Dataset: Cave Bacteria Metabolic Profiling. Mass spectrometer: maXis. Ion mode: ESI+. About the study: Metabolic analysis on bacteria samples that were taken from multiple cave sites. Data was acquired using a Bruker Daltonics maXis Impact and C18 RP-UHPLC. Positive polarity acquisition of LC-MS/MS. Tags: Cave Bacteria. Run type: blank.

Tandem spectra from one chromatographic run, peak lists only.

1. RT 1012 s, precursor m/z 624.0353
# s over 50%
622.029
# m 10 to 50%
540.005
# w up to 10%
393.971; 413.975; 415.971; 455.986; 475.994; 477.989; 558.016; 624.031

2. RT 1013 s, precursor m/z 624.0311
# s over 50%
622.029
# m 10 to 50%
540.008
# w up to 10%
475.991; 477.988; 558.015

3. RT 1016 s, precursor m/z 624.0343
# s over 50%
622.029
# m 10 to 50%
540.005
# w up to 10%
475.995; 477.989; 558.016

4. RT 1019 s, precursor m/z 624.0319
# s over 50%
622.029
# m 10 to 50%
540.007
# w up to 10%
393.970; 455.989; 475.993; 477.987; 558.015

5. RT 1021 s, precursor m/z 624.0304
# s over 50%
622.029
# m 10 to 50%
540.007
# w up to 10%
393.969; 413.975; 415.974; 455.986; 477.988; 558.014

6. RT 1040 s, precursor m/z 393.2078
# s over 50%
393.208
# m 10 to 50%
149.023
# w up to 10%
138.985; 149.846; 150.952; 163.025; 196.876; 203.888; 232.938; 262.912; 285.087; 285.914; 297.315; 309.151; 312.169; 329.177; 334.161; 347.189

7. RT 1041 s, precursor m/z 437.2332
# s over 50%
437.234
# m 10 to 50%
148.060; 172.099; 287.847
# w up to 10%
129.100; 146.071; 159.004; 202.036; 202.989; 235.917; 261.978; 267.174; 336.946; 357.441; 377.206; 383.309; 386.945; 399.177

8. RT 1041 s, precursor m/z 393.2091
# s over 50%
393.209
# m 10 to 50%
311.167; 329.177
# w up to 10%
143.015; 149.021; 194.948; 267.174; 285.086; 289.143; 297.994; 303.190; 307.132; 309.153; 311.005; 314.957; 327.160; 329.081; 347.191

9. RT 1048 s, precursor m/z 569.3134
# s over 50%
569.313
# m 10 to 50%
172.098
# w up to 10%
153.082; 154.132; 158.077; 159.089; 209.081; 404.697; 422.405; 427.790; 435.202; 463.288; 475.970; 480.508; 534.021; 556.251; 567.217; 567.292

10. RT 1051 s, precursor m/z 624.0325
# s over 50%
622.029
# m 10 to 50%
540.006
# w up to 10%
455.989; 475.994; 477.987; 558.014

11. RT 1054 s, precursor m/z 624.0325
# s over 50%
622.029
# m 10 to 50%
540.007
# w up to 10%
393.971; 477.990; 558.017; 624.032

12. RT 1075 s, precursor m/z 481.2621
# s over 50%
481.263
# m 10 to 50%
172.099
# w up to 10%
116.990; 129.098; 145.014; 158.967; 176.125; 198.125; 212.095; 217.083; 254.102; 262.161; 276.944; 293.070; 311.966; 319.038; 392.210; 424.504

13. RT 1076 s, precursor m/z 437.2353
# s over 50%
437.234
# m 10 to 50%
172.094; 200.764; 207.025; 217.048; 244.065; 256.040; 265.053; 270.812; 279.085; 286.348; 295.122; 318.392; 326.071; 326.250; 332.191; 370.907; 383.142

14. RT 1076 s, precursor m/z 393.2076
# s over 50%
393.211
# m 10 to 50%
119.072; 149.025; 156.965; 183.062; 184.985; 203.018; 206.005; 229.947; 232.101; 279.105; 287.103; 309.989; 329.179; 332.042; 344.759; 347.208; 356.945

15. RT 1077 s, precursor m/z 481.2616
# s over 50%
481.260
# m 10 to 50%
381.203; 476.825
# w up to 10%
110.069; 137.108; 148.109; 175.077; 178.890; 207.188; 233.144; 283.014; 315.900; 320.659; 347.715; 360.764; 441.453; 443.159; 447.269

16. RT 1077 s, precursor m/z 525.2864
# s over 50%
525.287
# w up to 10%
139.012; 143.119; 172.105; 204.059; 274.946; 295.208; 315.077; 331.915; 335.168; 341.049; 380.074; 383.703; 397.071; 443.151; 457.990; 489.117; 499.241

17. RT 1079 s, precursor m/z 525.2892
# s over 50%
525.288
# m 10 to 50%
158.082
# w up to 10%
74.947; 120.986; 144.997; 257.114; 268.125; 276.015; 307.035; 329.126; 331.159; 334.048; 342.111; 348.134; 397.931; 416.028; 436.826; 501.981

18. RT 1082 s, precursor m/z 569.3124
# s over 50%
569.312
# m 10 to 50%
62.009; 121.028; 172.095; 178.104; 197.010; 225.090; 256.009; 271.002; 318.016; 329.028; 339.148; 347.103; 352.181; 383.991; 431.078; 440.072; 493.386

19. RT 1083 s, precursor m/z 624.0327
# s over 50%
622.029
# m 10 to 50%
540.005
# w up to 10%
393.968; 475.995; 477.988; 558.014

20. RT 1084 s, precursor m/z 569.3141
# s over 50%
569.312
# m 10 to 50%
130.085; 158.901; 172.093; 232.932; 273.028; 302.755; 323.220; 328.127; 347.051; 378.243; 379.993; 383.017; 383.212; 413.821
# w up to 10%
261.046; 290.144; 319.049

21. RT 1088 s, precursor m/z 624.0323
# s over 50%
622.029
# m 10 to 50%
540.005
# w up to 10%
393.970; 415.972; 455.987; 475.994; 477.990; 558.018

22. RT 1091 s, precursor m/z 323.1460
# s over 50%
260.011; 278.021; 290.022; 308.031; 323.147
# m 10 to 50%
160.927; 167.017; 177.002; 183.004; 215.035; 216.013; 227.982; 230.002; 230.979; 245.996; 248.014; 251.123; 261.002

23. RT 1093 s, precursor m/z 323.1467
# s over 50%
251.125; 278.021; 290.021; 308.034; 323.147
# m 10 to 50%
109.003; 186.007; 200.150; 215.037; 227.985; 229.998; 233.045; 245.996; 248.010; 260.010; 277.136; 303.147; 308.112

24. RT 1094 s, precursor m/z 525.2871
# s over 50%
525.287
# w up to 10%
169.132; 174.082; 207.065; 261.062; 269.003; 276.114; 292.149; 292.251; 292.938; 293.209; 295.177; 315.907; 327.066; 394.027; 444.134; 459.809; 470.961

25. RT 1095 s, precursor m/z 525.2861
# s over 50%
525.288
# m 10 to 50%
172.097; 251.034; 275.151; 301.142; 523.466
# w up to 10%
96.855; 158.091; 187.004; 191.995; 216.019; 237.119; 249.135; 264.077; 318.141; 330.899; 343.230; 353.166

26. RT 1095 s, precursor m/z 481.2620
# s over 50%
481.261
# m 10 to 50%
172.095; 254.098
# w up to 10%
89.998; 144.959; 147.092; 173.102; 184.005; 226.010; 250.118; 251.071; 255.125; 263.070; 265.073; 293.210; 355.198; 396.224; 462.844

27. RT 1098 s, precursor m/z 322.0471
# s over 50%
260.011; 308.033
# m 10 to 50%
153.983; 215.032; 227.987; 229.997; 245.992; 248.011; 251.129; 261.012; 278.022; 290.021; 291.021; 307.872; 322.048
# w up to 10%
148.116; 194.100; 205.116

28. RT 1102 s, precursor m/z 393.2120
# s over 50%
393.210
# m 10 to 50%
112.007; 149.027; 158.988; 164.924; 171.008; 175.101; 203.035; 251.881; 265.156; 267.164; 275.107; 294.866; 307.164; 319.215; 329.178; 338.795; 345.230

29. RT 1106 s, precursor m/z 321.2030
# s over 50%
260.011; 278.023; 290.022; 308.032
# m 10 to 50%
143.092; 151.118; 215.032; 215.982; 227.983; 230.000; 245.994; 248.010; 251.122; 291.025; 303.139; 319.201; 319.225; 321.200

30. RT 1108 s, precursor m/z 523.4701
# s over 50%
60.016; 151.148; 175.095; 187.115; 199.982; 213.092; 226.123; 240.082; 247.062; 253.895; 254.105; 291.191; 295.881; 304.956; 324.203; 343.152; 433.160; 523.469

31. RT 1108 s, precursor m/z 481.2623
# s over 50%
481.261
# m 10 to 50%
172.095
# w up to 10%
134.998; 183.029; 194.086; 197.127; 233.980; 249.175; 254.093; 278.033; 315.210; 316.197; 326.807; 352.080; 359.202; 360.801; 388.820; 439.271

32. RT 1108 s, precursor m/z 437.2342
# s over 50%
437.235
# m 10 to 50%
92.056; 136.088; 147.121; 164.918; 164.939; 206.011; 251.049; 276.263; 309.045; 315.191; 318.204; 322.216; 323.070; 365.156; 367.816; 385.968; 395.421

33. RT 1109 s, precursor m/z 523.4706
# s over 50%
110.104; 225.006; 477.814; 523.475
# m 10 to 50%
109.103; 137.132; 147.995; 172.098; 198.065; 226.948; 281.127; 291.190; 296.195; 325.160; 325.963; 327.180; 385.195; 397.919

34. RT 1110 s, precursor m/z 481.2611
# s over 50%
481.261
# m 10 to 50%
172.097
# w up to 10%
116.074; 148.939; 175.145; 202.944; 222.156; 234.862; 235.121; 275.154; 286.146; 289.136; 319.183; 325.145; 342.228; 350.161; 391.171; 451.238

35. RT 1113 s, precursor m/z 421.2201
# s over 50%
421.217
# m 10 to 50%
115.057; 123.080; 148.981; 172.103; 173.073; 202.107; 208.174; 256.884; 266.210; 279.155; 327.224; 375.250; 378.169
# w up to 10%
146.976; 149.131; 207.134; 363.156

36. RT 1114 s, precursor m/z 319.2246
# s over 50%
260.011; 308.036
# m 10 to 50%
155.116; 158.078; 185.025; 187.151; 203.111; 212.034; 224.255; 227.989; 246.000; 248.016; 260.991; 268.755; 278.022; 290.022; 290.060; 306.071

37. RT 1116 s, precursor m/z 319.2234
# s over 50%
245.998; 260.012; 278.021; 290.019; 308.032; 319.221
# m 10 to 50%
119.085; 140.009; 156.000; 167.018; 183.011; 186.005; 199.122; 227.985; 230.001; 244.087; 248.014; 258.265

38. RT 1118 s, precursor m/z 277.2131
# s over 50%
149.023
# m 10 to 50%
121.027; 150.027

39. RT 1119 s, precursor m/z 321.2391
# s over 50%
245.994; 260.011; 278.022; 290.022; 308.030
# m 10 to 50%
149.026; 153.982; 163.111; 186.008; 215.036; 215.988; 227.987; 229.998; 248.012; 257.991; 261.009; 279.018; 321.236

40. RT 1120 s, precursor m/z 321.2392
# s over 50%
260.010; 278.021; 290.022; 308.030
# m 10 to 50%
121.103; 133.102; 153.984; 167.012; 183.005; 201.019; 215.031; 230.002; 230.985; 245.993; 247.046; 248.009; 251.125; 319.137

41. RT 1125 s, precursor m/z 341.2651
# s over 50%
341.265
# m 10 to 50%
123.081; 125.095; 128.106; 128.938; 133.102; 158.083; 172.123; 172.170; 193.193; 217.083; 224.151; 233.114; 248.931; 251.232; 279.138; 299.193; 338.115

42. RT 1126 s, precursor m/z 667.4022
# s over 50%
667.403
# m 10 to 50%
100.083; 162.906; 164.921; 214.066; 285.299; 323.009; 352.767; 359.263; 361.202; 363.247; 373.231; 374.915; 424.203; 539.991
# w up to 10%
329.199; 462.903; 623.489

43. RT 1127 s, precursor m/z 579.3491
# s over 50%
579.350
# m 10 to 50%
184.889
# w up to 10%
95.104; 162.999; 170.050; 184.069; 214.083; 224.032; 232.071; 240.106; 303.967; 312.198; 321.232; 343.223; 387.315; 452.214; 515.426; 543.331

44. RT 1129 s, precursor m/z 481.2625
# s over 50%
481.261
# m 10 to 50%
343.220
# w up to 10%
104.049; 165.125; 173.105; 179.103; 186.117; 194.072; 269.123; 299.231; 314.795; 354.190; 371.267; 433.291; 461.348; 463.211; 477.298; 479.245

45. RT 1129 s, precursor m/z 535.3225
# s over 50%
535.325
# m 10 to 50%
140.047; 158.076; 254.094; 269.104; 344.232; 399.336; 409.176; 481.261; 509.342; 533.355
# w up to 10%
138.055; 174.993; 182.892; 203.922; 249.059; 338.184; 383.765

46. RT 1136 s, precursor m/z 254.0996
# s over 50%
172.096
# m 10 to 50%
102.064; 112.076; 119.085; 133.024; 158.081; 183.121; 186.110
# w up to 10%
66.989; 86.059; 115.054; 120.081; 121.089; 170.095; 173.101; 185.082; 196.106; 198.125

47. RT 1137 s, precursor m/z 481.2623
# s over 50%
481.263
# m 10 to 50%
358.317; 479.236
# w up to 10%
64.950; 117.067; 151.155; 163.147; 206.939; 236.972; 266.180; 292.227; 308.140; 313.062; 343.222; 414.234; 420.716; 427.910; 446.210

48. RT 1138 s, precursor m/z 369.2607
# s over 50%
369.262
# m 10 to 50%
186.887; 326.814
# w up to 10%
121.104; 137.096; 146.885; 175.151; 178.983; 179.180; 185.891; 197.066; 211.095; 215.143; 221.147; 237.036; 245.082; 309.188; 323.259

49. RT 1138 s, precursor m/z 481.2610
# s over 50%
481.263
# m 10 to 50%
184.885
# w up to 10%
116.146; 119.087; 137.131; 179.146; 195.065; 211.112; 235.988; 257.126; 287.196; 319.169; 338.916; 347.159; 387.207; 479.136; 479.244; 479.269

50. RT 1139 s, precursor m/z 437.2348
# s over 50%
437.236
# m 10 to 50%
172.095
# w up to 10%
113.057; 158.934; 160.084; 179.055; 179.103; 205.156; 211.086; 231.088; 245.231; 252.877; 267.125; 277.245; 300.119; 369.276; 421.397; 435.320

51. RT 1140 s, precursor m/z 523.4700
# s over 50%
184.888; 209.190; 521.263; 523.473
# m 10 to 50%
97.099; 109.100; 140.066; 172.094; 205.110; 215.052; 240.162; 250.114; 252.871; 254.097; 412.330; 461.868; 479.380; 520.331

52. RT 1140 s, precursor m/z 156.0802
# s over 50%
156.080
# m 10 to 50%
127.056
# w up to 10%
92.974; 104.045; 116.056; 125.014; 129.066; 141.060; 142.061

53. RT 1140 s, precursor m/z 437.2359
# s over 50%
437.234
# m 10 to 50%
184.888
# w up to 10%
94.075; 150.055; 172.096; 185.894; 186.882; 210.148; 252.879; 297.127; 359.383; 371.246; 377.181; 391.171; 395.180; 408.782; 422.397; 435.304

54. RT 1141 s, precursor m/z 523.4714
# s over 50%
95.082; 158.964; 184.887; 194.080; 237.156; 254.148; 255.097; 303.202; 320.866; 422.217; 523.468
# m 10 to 50%
111.116; 149.092; 162.903; 241.936; 270.894; 344.221; 378.282

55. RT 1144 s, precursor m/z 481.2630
# s over 50%
481.260
# w up to 10%
137.141; 138.087; 148.986; 151.072; 172.094; 184.894; 205.199; 216.197; 218.919; 276.931; 297.370; 311.180; 331.238; 340.194; 357.223; 461.433; 478.332

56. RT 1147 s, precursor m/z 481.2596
# s over 50%
481.260
# m 10 to 50%
479.255
# w up to 10%
109.066; 111.114; 128.030; 149.027; 153.158; 162.135; 177.050; 184.886; 318.176; 319.127; 342.331; 359.221; 377.239; 389.271; 441.294; 479.289

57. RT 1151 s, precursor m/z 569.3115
# s over 50%
569.314
# m 10 to 50%
226.950
# w up to 10%
72.091; 97.099; 109.095; 113.038; 158.964; 184.883; 186.108; 230.991; 242.846; 289.183; 308.943; 323.213; 341.104; 430.177; 522.226; 523.210

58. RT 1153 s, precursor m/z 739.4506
# s over 50%
739.446
# m 10 to 50%
113.000; 166.795; 177.018; 198.974; 217.080; 226.944; 254.097; 319.187; 398.776; 403.945; 446.336; 475.241; 497.223; 504.866; 551.488; 566.536; 705.074

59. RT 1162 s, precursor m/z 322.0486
# s over 50%
260.012; 278.023; 290.022; 308.032; 322.047
# m 10 to 50%
173.097; 215.037; 227.984; 245.993; 248.011; 249.014; 279.019; 291.020
# w up to 10%
109.006; 197.977; 202.031; 261.016; 279.996

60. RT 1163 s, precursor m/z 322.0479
# s over 50%
260.013; 290.022; 308.033; 322.050
# m 10 to 50%
93.013; 144.046; 186.005; 215.030; 215.981; 221.987; 227.983; 229.999; 233.041; 245.999; 248.005; 260.994; 278.024; 309.035
